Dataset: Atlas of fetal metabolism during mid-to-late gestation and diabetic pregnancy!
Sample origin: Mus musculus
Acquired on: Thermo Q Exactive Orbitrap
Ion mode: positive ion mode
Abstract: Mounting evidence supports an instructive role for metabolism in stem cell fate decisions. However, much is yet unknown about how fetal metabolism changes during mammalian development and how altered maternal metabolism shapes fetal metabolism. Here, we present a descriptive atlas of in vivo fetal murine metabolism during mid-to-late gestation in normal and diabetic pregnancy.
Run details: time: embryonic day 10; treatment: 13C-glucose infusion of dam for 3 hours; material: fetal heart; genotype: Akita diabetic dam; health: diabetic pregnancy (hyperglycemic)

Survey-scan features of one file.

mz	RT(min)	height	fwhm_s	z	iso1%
253.1791	13.18	9.1e3	312	-	-
206.1019	13.18	6.8e3	275	-	-
353.2056	13.18	6.2e3	118	-	-
336.9138	13.23	1.2e4	24	-	-
184.9655	13.23	7.5e3	104	-	-
194.9967	13.23	6.0e3	135	-	-
212.0635	13.29	2.6e4	28	-	-
132.0765	13.29	2.4e4	14	-	-
162.1121	13.29	1.2e4	106	-	-
148.0600	13.35	1.1e4	223	-	-
212.1786	13.40	2.0e4	28	-	-
211.1161	13.40	1.6e4	28	-	-
244.9321	13.40	6.8e3	132	-	-
189.1636	13.40	6.6e3	24	-	-
212.1240	13.46	1.5e4	24	-	-
144.1127	13.46	9.9e3	28	-	-
190.1312	13.52	1.6e4	31	-	-
189.1057	13.52	7.5e3	18	-	-
189.1226	13.52	6.5e3	129	-	-
242.9493	13.52	5.8e3	79	-	-
246.9211	13.58	1.2e4	127	-	-
193.0012	13.58	1.2e4	247	-	-
240.9241	13.70	1.9e4	255	-	-
201.1119	13.75	8.5e3	258	-	-
324.8977	13.75	7.8e3	135	-	-
257.9318	13.93	3.5e5	28	-	-
262.8872	13.93	1.1e5	24	-	-
279.9137	13.93	5.8e4	28	-	-
212.0511	13.93	1.7e4	66	-	-
243.1367	13.93	1.5e4	52	-	-
325.8952	13.93	1.4e4	24	-	-
306.8509	13.93	1.2e4	28	-	-
320.9264	13.93	9.1e3	100	-	-
278.8610	13.93	7.4e3	21	-	-
300.8428	13.93	7.1e3	21	-	-
274.9582	13.99	1.1e5	24	-	-
284.8690	13.99	4.7e4	28	-	-
469.0190	13.99	1.4e4	24	-	-
473.9743	13.99	8.8e3	24	-	-
360.9048	13.99	7.8e3	21	-	-
259.9363	13.99	5.8e3	18	-	-
300.9824	13.99	5.6e3	173	-	-
212.1759	14.05	3.3e4	18	-	-
270.1801	14.05	1.4e4	56	-	-
171.1200	14.05	5.9e3	220	-	-
225.1222	14.10	6.0e3	262	-	-
212.1358	14.17	2.1e4	203	-	-
124.0409	14.17	6.3e3	38	-	-
212.1050	14.22	5.0e4	216	-	-
212.0676	14.22	9.6e3	63	-	-
214.1289	14.22	8.1e3	31	-	-
212.1273	14.28	5.0e4	84	-	-
212.0638	14.28	2.8e4	24	-	-
260.0096	14.28	1.2e4	264	-	-
354.9242	14.34	1.3e5	28	-	-
359.8795	14.34	5.0e4	28	-	-
386.8166	14.34	1.0e4	25	-	-
337.8976	14.40	2.0e5	28	-	-
342.8531	14.40	5.1e4	28	-	-
364.8349	14.40	4.1e4	25	-	-
400.8939	14.40	1.2e4	21	-	-
548.9847	14.40	7.5e3	14	-	-
342.2007	14.45	6.6e3	132	-	-
92.0708	14.51	5.9e3	173	-	-
244.0326	14.57	8.3e3	264	-	-
212.1787	14.68	2.2e4	24	-	-
262.9059	14.68	1.9e4	268	-	-
201.9722	14.68	1.7e4	262	-	-
203.0060	14.74	3.6e4	265	-	-
212.1174	14.74	1.2e4	34	-	-
156.9901	14.80	8.7e3	268	-	-
417.8638	14.85	1.4e4	24	-	-
439.8458	14.85	1.0e4	24	-	-
434.8902	14.91	3.3e4	24	-	-
497.8861	14.91	7.1e3	17	-	-
220.9244	15.09	2.0e4	244	-	-
142.9477	15.15	1.3e5	278	-	-
218.9834	15.15	3.0e4	271	-	-
212.0647	15.15	1.5e4	27	-	-
297.9153	15.15	7.8e3	207	-	-
212.1147	15.20	2.0e4	55	-	-
212.0714	15.20	1.9e4	65	-	-
183.9742	15.20	8.8e3	285	-	-
145.1079	15.32	3.8e4	38	-	-
282.2780	15.37	3.4e5	14	1	17
280.2624	15.37	1.5e5	14	1	16
299.3044	15.37	3.1e4	14	-	-
212.0744	15.37	1.7e4	76	-	-
242.9984	15.37	1.6e4	255	-	-
212.1184	15.37	1.3e4	212	-	-
298.2730	15.37	1.1e4	51	-	-
354.0222	15.37	6.8e3	199	-	-
163.0748	15.37	6.8e3	298	-	-
355.9433	15.37	6.5e3	189	-	-
284.2936	15.37	6.1e3	62	-	-
212.0903	15.43	1.2e5	38	-	-
217.9493	15.43	3.2e4	268	-	-
104.0819	15.49	1.7e4	45	-	-
176.9610	15.49	9.2e3	271	-	-
198.9426	15.49	8.0e3	244	-	-
303.9196	15.49	6.4e3	148	-	-
130.0972	15.55	1.5e4	55	-	-
163.0324	15.55	1.3e4	265	-	-
180.9035	15.55	1.2e4	265	-	-
369.9988	15.55	6.8e3	196	-	-
212.1208	15.60	8.8e3	31	-	-
375.9360	15.66	7.7e3	185	-	-
158.9215	15.72	1.4e4	271	-	-
354.0343	15.77	2.3e4	244	-	-
118.0972	15.77	6.2e3	21	-	-
239.9632	15.77	6.1e3	168	-	-
141.0505	15.83	2.8e4	285	-	-
164.0664	15.89	9.3e4	398	1	6
223.9536	15.89	1.9e4	244	-	-
275.0899	15.89	1.6e4	227	-	-
221.0164	15.89	1.2e4	227	-	-
124.0409	15.89	6.6e3	82	-	-
445.1632	15.89	6.0e3	137	-	-
378.8994	15.89	5.7e3	112	-	-
212.1774	15.95	3.4e4	31	-	-
275.9481	15.95	6.8e3	106	-	-
165.0670	16.00	1.2e4	298	-	-
454.8679	16.06	7.3e3	137	-	-
179.0100	16.06	5.9e3	163	-	-
353.9247	16.12	6.5e3	178	-	-
212.1267	16.17	4.6e4	58	-	-
212.0646	16.17	1.5e4	24	-	-
299.9479	16.17	8.7e3	216	-	-
432.8853	16.17	7.0e3	178	-	-
254.0626	16.17	6.6e3	137	-	-
193.0942	16.23	4.3e4	251	-	-
199.9894	16.23	1.4e4	237	-	-
123.0402	16.34	5.3e4	408	-	-
377.9244	16.34	9.2e3	175	-	-
330.2009	16.34	5.8e3	312	-	-
239.9314	16.40	1.8e4	244	-	-
209.0685	16.40	1.6e4	178	-	-
197.0083	16.40	8.9e3	248	-	-
233.9669	16.40	8.4e3	151	-	-
212.0110	16.45	3.4e4	51	-	-
180.0860	16.45	6.2e3	258	-	-
258.1186	16.51	6.0e4	48	1	12
212.0520	16.51	1.9e4	181	-	-
274.0559	16.51	1.8e4	188	-	-
212.0776	16.51	1.2e4	95	-	-
346.9804	16.51	9.6e3	144	-	-
216.0473	16.51	6.5e3	133	-	-
135.0801	16.51	6.0e3	288	-	-
139.0175	16.57	1.1e5	492	-	-
277.9659	16.57	7.1e3	241	-	-
221.9707	16.57	6.6e3	195	-	-
280.9827	16.57	5.9e3	214	-	-
291.0674	16.63	1.8e4	237	-	-
253.9661	16.63	1.1e4	199	-	-
92.0708	16.63	6.7e3	37	-	-
204.1591	16.63	6.0e3	282	-	-
250.9933	16.68	1.6e4	167	-	-
212.1283	16.74	5.2e4	85	-	-
250.0500	16.74	5.0e4	213	-	-
212.0505	16.74	1.5e4	30	-	-
173.0164	16.74	1.3e4	133	-	-
212.1110	16.74	1.2e4	185	-	-
96.9575	16.74	1.1e4	226	-	-
247.9819	16.74	8.6e3	175	-	-
197.0163	16.80	6.0e4	182	-	-
97.9915	16.80	2.6e4	469	-	-
274.9928	16.80	1.7e4	157	-	-
251.9771	16.80	1.3e4	157	-	-
175.9894	16.80	1.1e4	209	-	-
418.8913	16.80	9.4e3	154	-	-
300.9220	16.80	8.0e3	133	-	-
212.0696	16.80	8.0e3	37	-	-
277.9567	16.80	7.4e3	119	-	-
269.0034	16.80	6.4e3	109	-	-
198.9048	16.80	6.2e3	206	-	-
127.1115	16.80	5.6e3	68	-	-
198.0004	16.85	2.9e4	185	-	-
297.9590	16.85	2.2e4	192	-	-
290.0334	16.85	1.6e4	202	-	-
215.9728	16.85	1.5e4	147	-	-
157.0280	16.85	1.0e4	298	-	-
331.9429	16.85	8.7e3	164	-	-
156.0022	16.85	8.6e3	106	-	-
180.0023	16.85	7.3e3	133	-	-
179.0099	16.85	5.8e3	54	-	-
143.0392	16.91	1.2e5	216	1	5
212.1080	16.91	2.1e4	195	-	-
374.9020	16.91	1.0e4	130	-	-
260.9966	16.91	7.9e3	154	-	-
199.9793	16.91	6.9e3	109	-	-
119.0395	16.97	7.3e4	184	-	-
219.9821	16.97	3.9e4	174	-	-
273.9589	16.97	3.3e4	143	-	-
174.0004	16.97	1.5e4	171	-	-
351.9359	16.97	1.2e4	147	-	-
162.0701	16.97	8.1e3	185	-	-
271.0894	16.97	6.7e3	103	-	-
196.9663	17.08	1.0e4	143	-	-
212.0587	17.14	4.3e4	44	-	-
212.1315	17.14	2.3e4	17	-	-
376.8904	17.14	7.9e3	175	-	-
245.0191	17.14	6.5e3	140	-	-
124.0410	17.14	6.3e3	85	-	-
450.0089	17.14	6.2e3	133	-	-
102.0130	17.14	6.0e3	151	-	-
137.9834	17.19	3.8e4	265	-	-
195.9822	17.19	2.7e4	147	-	-
199.9953	17.19	1.5e4	147	-	-
274.9429	17.19	1.0e4	164	-	-
222.9455	17.19	7.0e3	158	-	-
122.0061	17.25	2.7e4	248	-	-
145.0184	17.25	1.0e4	136	-	-
218.8947	17.25	7.2e3	158	-	-
242.9059	17.25	6.7e3	241	-	-
340.9142	17.31	1.4e4	140	-	-
178.9681	17.31	1.1e4	112	-	-
120.0235	17.31	1.1e4	164	-	-
215.0756	17.31	1.0e4	192	-	-
376.0162	17.31	9.7e3	85	-	-
220.9365	17.31	9.6e3	85	-	-
294.0548	17.31	8.0e3	133	-	-
442.8623	17.31	6.2e3	65	-	-
284.8875	17.31	6.1e3	188	-	-
203.9551	17.37	3.4e4	167	-	-
218.9478	17.37	3.0e4	71	-	-
142.0051	17.37	2.6e4	133	-	-
182.0231	17.37	2.5e4	191	-	-
296.9249	17.37	2.1e4	116	-	-
222.9201	17.37	1.6e4	192	-	-
356.0045	17.37	1.1e4	154	-	-
306.9272	17.37	8.4e3	58	-	-
198.9611	17.37	7.9e3	106	-	-
280.9099	17.37	7.9e3	14	-	-
200.9502	17.37	6.7e3	65	-	-
340.0275	17.37	6.5e3	144	-	-
214.9385	17.37	6.0e3	27	-	-
278.9268	17.37	5.9e3	41	-	-
120.9721	17.42	3.5e4	154	-	-
162.9285	17.42	3.3e4	157	-	-
212.1781	17.42	2.4e4	27	-	-
136.9494	17.42	2.1e4	123	-	-
212.0719	17.42	1.6e4	27	-	-
362.8963	17.42	1.3e4	34	-	-
238.8978	17.42	1.3e4	178	-	-
260.8791	17.42	1.2e4	27	-	-
262.9373	17.42	1.1e4	51	-	-
406.8859	17.42	1.0e4	51	-	-
126.0523	17.42	8.6e3	153	-	-
164.9295	17.48	1.4e5	37	-	-
202.9210	17.48	8.4e4	30	-	-
140.9710	17.48	6.9e4	60	-	-
186.9435	17.48	6.5e4	34	1	12
228.9502	17.48	2.4e4	54	-	-
184.9194	17.48	2.4e4	24	-	-
244.9016	17.48	1.2e4	37	-	-
212.0742	17.48	1.2e4	40	-	-
212.1384	17.48	1.1e4	24	-	-
284.9190	17.48	8.8e3	27	-	-
264.9328	17.48	7.3e3	27	-	-
242.9188	17.48	6.6e3	17	-	-
328.8834	17.48	6.6e3	14	-	-
226.9035	17.54	6.0e4	20	-	-
186.9113	17.54	5.6e4	24	-	-
226.9356	17.54	5.5e4	20	-	-
268.8922	17.54	5.0e4	24	-	-
206.9428	17.54	5.0e4	24	-	-
292.9070	17.54	4.2e4	20	-	-
250.9321	17.54	3.3e4	24	-	-
308.8842	17.54	3.0e4	17	-	-
204.9219	17.54	2.6e4	20	-	-
166.0457	17.54	2.5e4	205	-	-
362.0216	17.54	2.4e4	20	-	-
402.0141	17.54	1.7e4	17	-	-
270.8931	17.54	1.5e4	17	-	-
212.1139	17.54	1.5e4	37	-	-
310.9112	17.54	1.5e4	24	-	-
248.9111	17.54	1.3e4	17	-	-
424.0218	17.54	1.0e4	13	-	-
202.0679	17.54	8.6e3	164	-	-
228.9331	17.54	8.6e3	14	-	-
242.1569	17.54	7.2e3	298	-	-
188.0265	17.54	6.0e3	24	-	-
266.8959	17.59	3.6e4	17	-	-
378.8778	17.59	2.4e4	13	-	-
398.8715	17.59	2.0e4	17	-	-
356.8958	17.59	2.0e4	17	-	-
374.8557	17.59	1.9e4	17	-	-
464.8429	17.59	1.9e4	17	-	-
414.8483	17.59	1.5e4	13	-	-
163.0289	17.59	1.0e4	126	-	-
422.8641	17.59	8.4e3	51	-	-
121.0187	17.64	8.4e3	78	-	-
190.1434	17.64	7.2e3	251	-	-
89.1076	17.70	1.3e5	171	1	5
231.1157	17.70	1.4e4	564	-	-
122.0599	17.70	8.1e3	305	-	-
208.1541	17.70	5.8e3	268	-	-
261.1200	17.87	4.0e4	219	-	-
124.0966	17.87	3.6e4	634	-	-
158.1647	17.93	2.9e5	46	-	-
105.0423	17.93	2.6e5	14	-	-
70.3154	17.93	7.8e4	10	-	-
202.9208	17.93	5.6e4	17	-	-
296.0502	17.93	5.0e4	13	-	-
180.9633	17.93	4.7e4	14	-	-
405.1978	17.93	3.9e4	17	-	-
169.0055	17.98	1.6e5	20	-	-
275.0310	17.98	5.5e4	10	-	-
143.1062	17.98	5.0e4	10	-	-
128.9437	18.04	2.5e5	16	-	-
116.0818	18.04	1.2e5	46	-	-
168.9308	18.04	1.1e5	16	-	-
256.0579	18.04	1.1e5	34	-	-
212.0320	18.09	2.1e5	39	-	-
72.7579	18.09	1.7e5	13	-	-
91.2858	18.09	1.3e5	46	-	-
75.2002	18.09	8.0e4	18	-	-
484.8934	18.09	6.1e4	29	-	-
341.8841	18.14	4.1e5	39	-	-
128.9908	18.14	3.4e5	30	-	-
398.8837	18.14	2.6e5	36	-	-
580.3648	18.14	2.4e5	33	2	62
213.9386	18.14	2.2e5	39	-	-
525.8975	18.14	1.8e5	30	-	-
251.9435	18.14	1.8e5	36	-	-
296.9345	18.14	1.7e5	39	-	-
296.8600	18.14	1.6e5	33	-	-
234.9269	18.14	1.5e5	39	-	-
855.7626	18.14	1.4e5	20	-	-
274.8580	18.14	1.3e5	39	-	-
571.3470	18.14	1.3e5	20	-	-
74.9811	18.14	1.2e5	18	-	-
318.8370	18.14	1.2e5	36	-	-
594.8313	18.14	9.2e4	30	-	-
91.4204	18.14	7.2e4	15	-	-
292.9196	18.14	6.6e4	30	-	-
634.3487	18.14	6.3e4	20	-	-
750.3011	18.14	6.3e4	24	-	-
84.9632	18.14	5.9e4	24	-	-
360.8769	18.14	5.8e4	23	-	-
276.9134	18.19	3.9e5	39	-	-
128.9329	18.19	3.5e5	42	-	-
885.2936	18.19	3.2e5	26	2	161
466.8542	18.19	3.0e5	30	-	-
560.3560	18.19	2.3e5	26	2	54
296.8994	18.19	2.2e5	36	-	-
790.3200	18.19	2.2e5	26	2	73
697.3198	18.19	1.9e5	24	-	-
168.9355	18.19	1.9e5	30	-	-
98.3094	18.19	1.8e5	18	-	-
645.8090	18.19	1.7e5	17	-	-
168.9751	18.19	1.5e5	36	-	-
916.2926	18.19	1.4e5	26	-	-
463.8973	18.19	1.3e5	33	-	-
73.7600	18.19	1.3e5	15	-	-
874.8022	18.19	1.3e5	24	-	-
865.2835	18.19	1.2e5	27	2	106
357.9073	18.19	1.1e5	30	-	-
107.6405	18.19	1.0e5	15	-	-
631.8608	18.19	9.8e4	26	-	-
708.3106	18.19	9.6e4	20	-	-
441.9152	18.19	9.5e4	36	-	-
234.8671	18.19	9.3e4	42	-	-
897.7546	18.19	9.1e4	23	-	-
380.8155	18.19	8.1e4	33	-	-
799.8250	18.19	8.0e4	20	-	-
698.7632	18.19	7.8e4	33	-	-
676.3406	18.19	7.4e4	11	-	-
834.2835	18.19	7.1e4	30	-	-
79.7240	18.19	6.5e4	30	-	-
274.9822	18.19	5.1e4	20	-	-
106.9592	18.19	4.5e4	27	-	-
804.7546	18.23	4.0e5	30	-	-
591.3558	18.23	4.0e5	26	-	-
686.3289	18.23	3.9e5	26	2	54
497.8536	18.23	3.9e5	30	-	-
707.8092	18.23	3.8e5	33	-	-
843.3023	18.23	3.6e5	26	2	77
854.2932	18.23	3.2e5	26	2	52
77.2045	18.23	2.8e5	30	-	-
896.2840	18.23	2.7e5	26	2	57
88.9782	18.23	2.7e5	30	-	-
72.7581	18.23	2.3e5	23	-	-
342.8849	18.23	2.3e5	39	-	-
128.9408	18.23	2.0e5	30	-	-
209.9718	18.23	1.9e5	36	-	-
802.7815	18.23	1.9e5	24	-	-
354.8941	18.23	1.8e5	33	-	-
127.9693	18.23	1.6e5	39	-	-
86.5357	18.23	1.5e5	18	-	-
74.9813	18.23	1.5e5	18	-	-
823.2919	18.23	1.5e5	30	-	-
603.8180	18.23	1.5e5	20	-	-
980.2656	18.23	1.5e5	24	2	75
234.9013	18.23	1.4e5	36	-	-
82.0893	18.23	1.4e5	30	-	-
318.9650	18.23	1.4e5	30	-	-
234.8813	18.23	1.4e5	18	-	-
274.9620	18.23	1.3e5	23	-	-
214.9394	18.23	1.3e5	39	-	-
